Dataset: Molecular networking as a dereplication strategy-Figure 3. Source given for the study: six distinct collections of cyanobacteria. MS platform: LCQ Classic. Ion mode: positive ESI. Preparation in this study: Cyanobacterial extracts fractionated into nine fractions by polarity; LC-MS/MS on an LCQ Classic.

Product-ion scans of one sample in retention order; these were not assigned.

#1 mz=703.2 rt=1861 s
|MZ|relative abundance|
|:-:|:-:|
|615.2|5|
|616.2|20|
|643.0|13|
|657.1|33|
|671.0|100|
|675.1|5|
|703.1|30|

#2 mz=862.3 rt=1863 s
|MZ|relative abundance|
|:-:|:-:|
|537.1|2|
|593.1|41|
|594.2|14|
|708.2|37|
|709.2|20|
|747.2|6|
|748.2|4|
|862.3|100|

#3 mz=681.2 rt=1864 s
|MZ|relative abundance|
|:-:|:-:|
|593.3|13|
|594.1|100|
|621.1|27|
|635.1|43|
|648.9|5|
|663.0|8|
|681.1|40|

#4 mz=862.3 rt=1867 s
|MZ|relative abundance|
|:-:|:-:|
|593.1|46|
|594.1|12|
|708.2|36|
|709.2|15|
|747.3|8|
|748.2|3|
|775.2|1|
|862.3|100|

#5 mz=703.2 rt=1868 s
|MZ|relative abundance|
|:-:|:-:|
|615.0|3|
|616.0|11|
|619.5|3|
|622.5|4|
|627.3|9|
|643.1|11|
|651.1|4|
|655.3|3|
|657.1|35|
|658.2|3|
|659.0|3|
|671.1|91|
|672.1|9|
|674.1|65|
|675.1|12|
|680.8|6|
|703.1|100|

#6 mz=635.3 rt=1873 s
|MZ|relative abundance|
|:-:|:-:|
|561.2|16|
|562.2|6|
|564.5|1|
|588.9|2|
|607.1|1|
|635.2|100|

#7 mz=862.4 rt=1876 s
|MZ|relative abundance|
|:-:|:-:|
|394.1|1|
|444.1|3|
|513.2|1|
|571.1|1|
|593.1|31|
|594.1|17|
|707.0|1|
|708.1|33|
|709.2|14|
|726.3|1|
|747.1|5|
|748.2|2|
|862.3|100|

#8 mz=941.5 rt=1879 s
|MZ|relative abundance|
|:-:|:-:|
|657.3|32|
|658.2|8|
|941.4|100|

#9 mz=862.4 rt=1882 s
|MZ|relative abundance|
|:-:|:-:|
|576.3|2|
|593.1|47|
|594.1|23|
|708.2|40|
|709.2|19|
|747.3|4|
|748.2|3|
|862.3|100|

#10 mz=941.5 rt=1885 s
|MZ|relative abundance|
|:-:|:-:|
|657.3|31|
|658.3|8|
|941.4|100|

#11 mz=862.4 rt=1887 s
|MZ|relative abundance|
|:-:|:-:|
|450.3|1|
|466.9|1|
|536.9|2|
|576.0|2|
|593.1|40|
|594.1|11|
|708.2|32|
|709.1|13|
|729.3|2|
|747.0|3|
|748.2|3|
|776.4|2|
|777.5|2|
|844.5|2|
|862.3|100|

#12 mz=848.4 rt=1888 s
|MZ|relative abundance|
|:-:|:-:|
|579.0|5|
|598.2|4|
|639.1|3|
|694.2|86|
|695.1|29|
|752.3|5|
|762.4|20|
|763.2|12|
|848.3|100|

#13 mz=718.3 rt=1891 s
|MZ|relative abundance|
|:-:|:-:|
|372.3|4|
|524.5|4|
|542.1|100|
|672.0|4|
|700.2|19|
|718.4|7|

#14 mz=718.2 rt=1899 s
|MZ|relative abundance|
|:-:|:-:|
|524.3|13|
|542.2|100|
|660.5|3|
|671.2|5|
|671.8|5|
|700.3|7|
|718.0|4|

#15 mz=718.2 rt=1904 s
|MZ|relative abundance|
|:-:|:-:|
|524.3|54|
|542.3|100|
|593.2|7|
|615.0|3|
|616.2|5|
|617.0|11|
|652.0|4|
|653.2|7|
|653.8|7|
|654.7|9|
|658.0|29|
|671.5|32|
|672.1|95|
|689.2|4|
|690.3|6|
|699.1|6|
|700.4|20|
|718.2|68|

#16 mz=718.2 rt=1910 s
|MZ|relative abundance|
|:-:|:-:|
|542.3|13|
|593.2|6|
|615.1|12|
|616.1|5|
|617.2|20|
|643.0|5|
|643.9|10|
|657.1|6|
|671.0|33|
|672.0|100|
|673.1|6|
|690.1|5|
|694.5|6|
|700.3|4|
|711.0|4|
|716.5|15|
|718.1|84|

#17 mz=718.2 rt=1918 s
|MZ|relative abundance|
|:-:|:-:|
|333.2|6|
|406.7|3|
|524.5|8|
|542.1|100|
|584.2|13|
|593.2|12|
|614.0|12|
|671.9|24|
|682.8|4|
|689.0|6|
|689.9|9|
|699.3|8|
|700.2|3|
|718.2|48|

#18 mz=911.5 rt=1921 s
|MZ|relative abundance|
|:-:|:-:|
|657.4|12|
|658.4|1|
|749.4|1|
|911.5|100|

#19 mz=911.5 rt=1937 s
|MZ|relative abundance|
|:-:|:-:|
|657.3|10|
|658.3|1|
|911.4|100|

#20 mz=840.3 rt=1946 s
|MZ|relative abundance|
|:-:|:-:|
|327.7|4|
|372.2|4|
|396.9|25|
|444.0|41|
|450.9|3|
|481.8|18|
|499.1|18|
|514.8|4|
|556.8|12|
|560.5|3|
|570.9|65|
|613.0|32|
|725.5|39|
|737.0|13|
|795.3|7|
|812.0|5|
|822.1|100|
|840.4|28|

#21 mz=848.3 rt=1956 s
|MZ|relative abundance|
|:-:|:-:|
|580.1|4|
|597.3|11|
|605.5|3|
|694.2|100|
|695.1|53|
|751.3|4|
|762.3|7|
|763.1|3|
|848.2|83|

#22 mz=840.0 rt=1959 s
|MZ|relative abundance|
|:-:|:-:|
|366.8|37|
|397.0|48|
|444.0|40|
|481.6|24|
|567.5|18|
|570.8|100|
|594.9|5|
|616.7|23|
|683.3|9|
|686.3|10|
|704.1|3|
|754.7|15|
|758.0|27|
|779.2|23|
|796.4|38|
|804.4|20|
|822.4|82|
|838.3|9|

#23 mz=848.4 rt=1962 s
|MZ|relative abundance|
|:-:|:-:|
|490.2|6|
|513.3|3|
|579.1|4|
|597.1|4|
|694.2|83|
|695.2|36|
|721.2|3|
|762.4|10|
|848.3|100|

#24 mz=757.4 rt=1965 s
|MZ|relative abundance|
|:-:|:-:|
|721.2|100|
|738.7|5|
|739.5|7|
|757.2|16|

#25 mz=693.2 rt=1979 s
|MZ|relative abundance|
|:-:|:-:|
|571.3|2|
|581.1|3|
|613.2|8|
|614.2|1|
|617.1|2|
|625.0|4|
|633.1|4|
|634.1|2|
|635.2|12|
|636.2|1|
|649.1|2|
|657.1|10|
|658.2|4|
|661.0|26|
|662.1|5|
|675.2|6|
|676.3|3|
|693.0|100|

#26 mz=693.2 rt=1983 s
|MZ|relative abundance|
|:-:|:-:|
|581.2|1|
|591.2|4|
|598.3|2|
|613.2|11|
|614.1|2|
|616.9|2|
|625.0|2|
|633.2|7|
|634.0|2|
|635.1|4|
|649.0|3|
|657.1|12|
|658.1|4|
|661.1|37|
|662.1|7|
|675.0|6|
|676.2|2|
|693.1|100|

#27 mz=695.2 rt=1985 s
|MZ|relative abundance|
|:-:|:-:|
|559.3|1|
|581.2|1|
|613.1|3|
|614.2|1|
|627.3|1|
|635.1|4|
|636.1|1|
|649.1|1|
|650.5|1|
|652.2|1|
|657.2|5|
|658.3|2|
|662.2|5|
|663.1|25|
|664.1|2|
|677.3|3|
|695.1|100|

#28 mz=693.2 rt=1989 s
|MZ|relative abundance|
|:-:|:-:|
|571.1|1|
|591.2|1|
|607.2|1|
|613.1|6|
|614.2|2|
|617.1|2|
|625.1|2|
|633.1|4|
|634.0|3|
|635.0|2|
|649.1|3|
|657.1|14|
|658.2|2|
|661.1|30|
|662.0|5|
|675.1|6|
|693.1|100|

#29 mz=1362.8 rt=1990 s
|MZ|relative abundance|
|:-:|:-:|
|609.9|32|
|693.0|53|
|916.5|13|
|1009.3|42|
|1139.8|17|
|1190.3|61|
|1239.2|46|
|1267.5|19|
|1278.3|23|
|1281.1|100|
|1287.2|21|
|1326.1|22|
|1333.4|11|
|1344.3|25|

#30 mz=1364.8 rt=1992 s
|MZ|relative abundance|
|:-:|:-:|
|625.0|8|
|634.1|5|
|680.8|6|
|693.2|51|
|694.2|54|
|709.8|8|
|859.7|20|
|1086.3|9|
|1260.2|13|
|1279.7|9|
|1346.5|15|
|1365.2|100|

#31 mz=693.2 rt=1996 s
|MZ|relative abundance|
|:-:|:-:|
|560.2|4|
|575.9|2|
|581.0|3|
|592.3|2|
|613.2|5|
|614.2|3|
|617.1|4|
|624.4|2|
|633.1|7|
|634.0|5|
|635.1|3|
|657.0|12|
|658.1|4|
|661.1|31|
|662.1|20|
|675.2|10|
|676.1|5|
|693.1|100|

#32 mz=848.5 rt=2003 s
|MZ|relative abundance|
|:-:|:-:|
|579.0|2|
|597.1|2|
|694.2|50|
|695.2|28|
|732.4|2|
|750.8|2|
|752.2|2|
|830.3|2|
|833.9|2|
|848.2|100|

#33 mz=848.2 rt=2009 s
|MZ|relative abundance|
|:-:|:-:|
|579.4|5|
|580.3|5|
|597.1|4|
|694.2|100|
|695.1|42|
|705.2|4|
|762.2|3|
|831.4|4|
|848.3|77|

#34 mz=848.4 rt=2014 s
|MZ|relative abundance|
|:-:|:-:|
|551.5|2|
|578.8|3|
|597.1|4|
|598.0|2|
|694.1|60|
|695.2|30|
|848.2|100|

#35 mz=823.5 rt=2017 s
|MZ|relative abundance|
|:-:|:-:|
|569.1|4|
|570.2|11|
|609.5|4|
|629.2|5|
|668.0|2|
|670.2|2|
|707.2|10|
|707.9|2|
|755.3|2|
|762.5|2|
|763.8|9|
|765.1|1|
|785.5|2|
|805.4|1|
|806.1|2|
|816.2|2|
|823.5|100|

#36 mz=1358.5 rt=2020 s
|MZ|relative abundance|
|:-:|:-:|
|722.2|22|
|794.0|14|
|919.2|32|
|1048.3|47|
|1079.4|13|
|1282.4|33|
|1314.7|24|
|1358.7|100|

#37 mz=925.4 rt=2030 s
|MZ|relative abundance|
|:-:|:-:|
|605.1|1|
|638.3|1|
|646.0|1|
|646.7|1|
|647.9|1|
|657.2|2|
|658.1|2|
|671.2|10|
|672.4|2|
|732.2|1|
|763.0|1|
|840.3|1|
|857.0|1|
|866.4|2|
|906.6|3|
|925.4|100|

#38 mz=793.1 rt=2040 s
|MZ|relative abundance|
|:-:|:-:|
|303.5|2|
|495.2|12|
|637.1|2|
|732.2|1|
|735.3|33|
|748.3|2|
|775.3|2|
|793.3|100|

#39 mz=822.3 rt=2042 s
|MZ|relative abundance|
|:-:|:-:|
|299.7|26|
|448.3|33|
|552.2|39|
|552.8|45|
|560.0|19|
|569.3|19|
|609.8|75|
|633.3|38|
|651.5|10|
|668.3|100|
|669.4|17|
|688.6|73|
|707.0|40|
|737.4|67|
|804.2|83|
|822.4|70|

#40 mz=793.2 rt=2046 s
|MZ|relative abundance|
|:-:|:-:|
|483.3|1|
|495.1|1|
|735.3|31|
|750.3|3|
|757.0|3|
|793.3|100|

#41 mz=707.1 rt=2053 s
|MZ|relative abundance|
|:-:|:-:|
|530.7|1|
|559.1|1|
|617.0|2|
|627.0|6|
|628.1|2|
|633.2|6|
|661.0|37|
|662.1|4|
|663.1|2|
|671.2|8|
|689.0|4|
|707.1|100|

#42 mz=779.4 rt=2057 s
|MZ|relative abundance|
|:-:|:-:|
|495.2|16|
|496.1|1|
|779.3|100|

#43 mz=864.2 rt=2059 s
|MZ|relative abundance|
|:-:|:-:|
|595.2|10|
|709.0|3|
|710.1|7|
|748.2|3|
|779.3|100|
|864.2|27|

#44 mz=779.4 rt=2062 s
|MZ|relative abundance|
|:-:|:-:|
|495.2|16|
|496.0|1|
|525.1|1|
|779.3|100|

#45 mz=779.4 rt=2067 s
|MZ|relative abundance|
|:-:|:-:|
|495.1|21|
|496.2|1|
|779.3|100|

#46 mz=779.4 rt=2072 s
|MZ|relative abundance|
|:-:|:-:|
|495.2|25|
|496.3|1|
|779.3|100|

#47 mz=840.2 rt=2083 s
|MZ|relative abundance|
|:-:|:-:|
|327.9|8|
|428.7|8|
|443.9|23|
|482.1|34|
|556.7|15|
|570.8|58|
|598.5|9|
|628.3|11|
|697.5|8|
|725.0|8|
|778.8|4|
|779.4|90|
|780.6|40|
|781.4|16|
|801.0|5|
|821.6|13|
|822.2|100|
|840.1|19|

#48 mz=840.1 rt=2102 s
|MZ|relative abundance|
|:-:|:-:|
|331.1|13|
|358.8|26|
|397.2|11|
|443.9|76|
|472.8|4|
|482.1|23|
|495.3|11|
|553.8|4|
|571.0|100|
|672.1|5|
|673.0|11|
|724.9|17|
|766.3|6|
|781.4|17|
|792.3|4|
|793.1|10|
|822.1|75|
|840.5|8|

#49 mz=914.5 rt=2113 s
|MZ|relative abundance|
|:-:|:-:|
|658.2|2|
|659.3|1|
|914.4|100|

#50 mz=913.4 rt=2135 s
|MZ|relative abundance|
|:-:|:-:|
|561.2|1|
|589.5|1|
|657.3|3|
|658.1|3|
|659.1|2|
|660.4|1|
|677.2|1|
|752.3|1|
|782.2|1|
|869.6|1|
|894.1|1|
|913.4|100|

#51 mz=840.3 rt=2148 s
|MZ|relative abundance|
|:-:|:-:|
|269.7|5|
|359.0|7|
|397.1|30|
|444.0|33|
|464.2|10|
|482.0|77|
|513.1|6|
|544.3|8|
|571.0|96|
|580.3|8|
|598.0|7|
|627.9|12|
|637.1|8|
|725.1|21|
|779.5|7|
|796.5|5|
|822.1|100|
|840.7|31|

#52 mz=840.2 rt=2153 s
|MZ|relative abundance|
|:-:|:-:|
|269.7|7|
|329.1|4|
|397.1|38|
|443.8|66|
|463.8|8|
|482.0|46|
|570.9|100|
|597.9|7|
|609.5|3|
|707.4|5|
|725.1|10|
|778.0|4|
|781.4|3|
|786.4|6|
|822.1|83|
|840.2|7|

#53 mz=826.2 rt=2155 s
|MZ|relative abundance|
|:-:|:-:|
|270.2|7|
|444.0|36|
|468.1|27|
|556.9|100|
|709.8|16|
|763.4|12|
|767.2|18|
|779.2|5|
|790.6|8|
|808.3|15|
|826.6|93|

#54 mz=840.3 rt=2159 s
|MZ|relative abundance|
|:-:|:-:|
|397.0|51|
|444.0|70|
|481.9|74|
|534.2|9|
|570.9|100|
|597.7|12|
|707.1|5|
|724.1|9|
|725.1|19|
|756.5|6|
|780.1|15|
|782.8|5|
|783.6|7|
|809.0|7|
|821.9|62|
|840.3|18|

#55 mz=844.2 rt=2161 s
|MZ|relative abundance|
|:-:|:-:|
|398.8|8|
|446.8|4|
|483.4|9|
|548.2|3|
|574.9|6|
|581.3|4|
|620.9|7|
|674.3|4|
|729.1|78|
|730.1|22|
|734.0|18|
|737.2|4|
|748.2|7|
|785.5|5|
|798.3|4|
|825.4|4|
|826.0|7|
|844.3|100|

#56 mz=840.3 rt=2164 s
|MZ|relative abundance|
|:-:|:-:|
|330.8|3|
|358.9|3|
|396.9|10|
|443.8|30|
|464.3|4|
|481.9|31|
|560.0|16|
|571.0|100|
|598.2|5|
|610.0|4|
|724.6|7|
|725.2|10|
|737.3|3|
|755.3|4|
|772.3|3|
|822.1|76|
|840.6|9|

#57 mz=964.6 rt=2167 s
|MZ|relative abundance|
|:-:|:-:|
|455.5|18|
|593.2|6|
|685.9|10|
|702.2|27|
|793.2|7|
|821.4|12|
|905.4|23|
|918.4|11|
|946.5|26|
|947.2|76|
|964.4|100|

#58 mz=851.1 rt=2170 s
|MZ|relative abundance|
|:-:|:-:|
|478.0|4|
|696.2|16|
|697.3|9|
|723.3|5|
|793.3|100|
|851.3|11|

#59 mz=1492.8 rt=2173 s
|MZ|relative abundance|
|:-:|:-:|
|591.0|29|
|674.3|35|
|792.9|94|
|794.3|37|
|925.0|57|
|936.4|16|
|1003.4|34|
|1097.2|49|
|1201.4|38|
|1237.4|100|
|1247.5|20|
|1249.4|12|
|1264.2|29|
|1354.9|100|
|1364.7|27|
|1474.4|54|
|1492.7|97|

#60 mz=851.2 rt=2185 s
|MZ|relative abundance|
|:-:|:-:|
|475.9|6|
|620.3|5|
|696.2|14|
|696.9|7|
|698.3|8|
|793.3|100|
|815.3|7|
|833.0|4|
|833.7|6|
|851.3|40|
